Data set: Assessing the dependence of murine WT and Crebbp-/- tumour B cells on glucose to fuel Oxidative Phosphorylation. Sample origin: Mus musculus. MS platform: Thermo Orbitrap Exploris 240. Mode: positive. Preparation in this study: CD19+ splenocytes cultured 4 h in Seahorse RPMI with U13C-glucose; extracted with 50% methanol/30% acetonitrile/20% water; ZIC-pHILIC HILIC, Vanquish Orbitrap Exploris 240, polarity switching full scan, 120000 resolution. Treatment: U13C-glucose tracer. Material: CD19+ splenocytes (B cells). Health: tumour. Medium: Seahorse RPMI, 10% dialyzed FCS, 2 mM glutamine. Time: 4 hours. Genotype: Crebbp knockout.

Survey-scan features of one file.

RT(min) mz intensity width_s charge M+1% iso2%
4.69 371.218 5.6e4 42 - - -
4.69 133.099 5.5e4 10 - - -
4.71 242.223 8.3e4 48 - - -
4.71 213.185 6.8e4 10 - - -
4.71 212.138 5.3e4 37 - - -
4.71 97.040 5.3e4 9 - - -
4.72 118.088 1.0e6 7 - - -
4.72 164.143 6.6e5 15 - - -
4.72 118.090 4.0e5 5 - - -
4.72 118.091 1.9e5 9 - - -
4.72 103.050 1.8e5 14 - - -
4.72 343.173 1.1e5 13 - - -
4.72 259.081 6.7e4 16 - - -
4.74 118.084 3.4e5 6 - - -
4.74 343.190 3.3e5 15 1 16 -
4.74 371.204 2.7e5 10 - - -
4.74 370.234 2.0e5 45 - - -
4.74 240.109 1.5e5 13 - - -
4.74 368.194 7.7e4 13 - - -
4.75 514.312 3.1e5 17 1 33 -
4.75 212.089 2.8e5 8 - - -
4.75 262.091 1.9e5 12 1 23 -
4.75 132.105 8.1e4 9 - - -
4.75 224.092 5.5e4 75 - - -
4.75 237.099 5.3e4 12 - - -
4.77 85.076 6.2e5 4 - - -
4.77 103.087 4.3e5 4 - - -
4.77 215.094 1.8e5 30 - - -
4.77 257.136 5.4e4 13 - - -
4.77 278.065 5.2e4 10 - - -
4.78 150.058 8.3e5 5 - - -
4.82 218.139 5.6e4 24 - - -
4.86 98.071 7.8e5 4 - - -
4.86 101.071 3.8e5 4 - - -
4.86 190.107 3.0e5 142 - - -
4.86 124.087 2.5e5 4 - - -
4.86 128.082 1.6e5 11 - - -
4.86 126.103 1.6e5 7 - - -
4.86 87.055 1.2e5 5 - - -
4.86 140.082 7.3e4 10 - - -
4.89 110.060 5.2e4 57 - - -
4.91 123.055 9.9e4 48 - - -
4.92 98.071 4.8e5 4 - - -
4.92 103.087 4.7e5 4 - - -
4.94 133.032 3.8e5 12 - - -
4.94 361.146 1.8e5 12 - - -
4.97 150.128 4.4e5 11 - - -
4.97 532.269 7.9e4 10 - - -
5.00 248.141 5.7e4 15 - - -
5.03 194.118 9.2e5 16 - - -
5.03 103.087 8.3e5 4 - - -
5.03 124.087 5.1e5 7 - - -
5.08 188.071 6.3e5 4 - - -
5.08 176.128 1.2e5 14 - - -
5.13 194.085 9.4e5 22 - - -
5.14 405.199 2.6e5 94 - - -
5.14 212.113 5.2e4 13 - - -
5.16 172.110 5.4e4 141 - - -
5.19 194.085 1.0e6 4 - - -
5.19 150.128 4.3e5 68 - - -
5.19 138.055 1.3e5 16 - - -
5.21 194.118 9.5e5 8 - - -
5.21 416.185 4.1e5 14 1 25 -
5.21 486.281 2.0e5 188 - - -
5.21 139.050 8.4e4 31 - - -
5.22 159.092 6.4e4 14 - - -
5.22 634.271 5.4e4 83 - - -
5.24 339.170 7.9e4 6 - - -
5.25 85.076 7.2e5 4 - - -
5.25 103.087 6.0e5 4 - - -
5.25 98.071 2.5e5 4 - - -
5.25 101.071 1.8e5 5 - - -
5.25 212.138 5.9e4 12 - - -
5.25 100.078 5.3e4 18 - - -
5.27 194.085 1.0e6 9 - - -
5.28 164.143 5.8e5 176 - - -
5.30 166.086 2.4e5 15 - - -
5.30 215.094 1.8e5 7 - - -
5.30 96.064 9.6e4 83 - - -
5.35 382.201 6.1e5 165 - - -
5.35 85.076 2.3e5 5 - - -
5.35 103.087 2.2e5 5 - - -
5.35 279.159 6.9e4 178 - - -
5.35 536.141 5.8e4 21 2 53 -
5.38 198.124 8.2e4 57 - - -
5.39 112.051 9.8e4 11 - - -
5.42 455.181 1.4e5 12 - - -
5.44 244.093 1.7e5 12 - - -
5.44 467.147 5.0e4 46 - - -
5.47 550.709 9.8e4 48 - - -
5.47 158.081 6.6e4 64 - - -
5.47 256.059 6.0e4 51 - - -
5.49 383.205 1.1e5 65 - - -
5.49 317.154 5.5e4 29 - - -
5.50 100.078 5.6e4 5 - - -
5.53 261.145 7.5e4 17 - - -
5.55 212.137 7.0e4 7 - - -
5.56 425.188 6.3e4 65 - - -
5.56 384.213 5.2e4 52 - - -
5.58 315.159 8.0e5 99 1 14 -
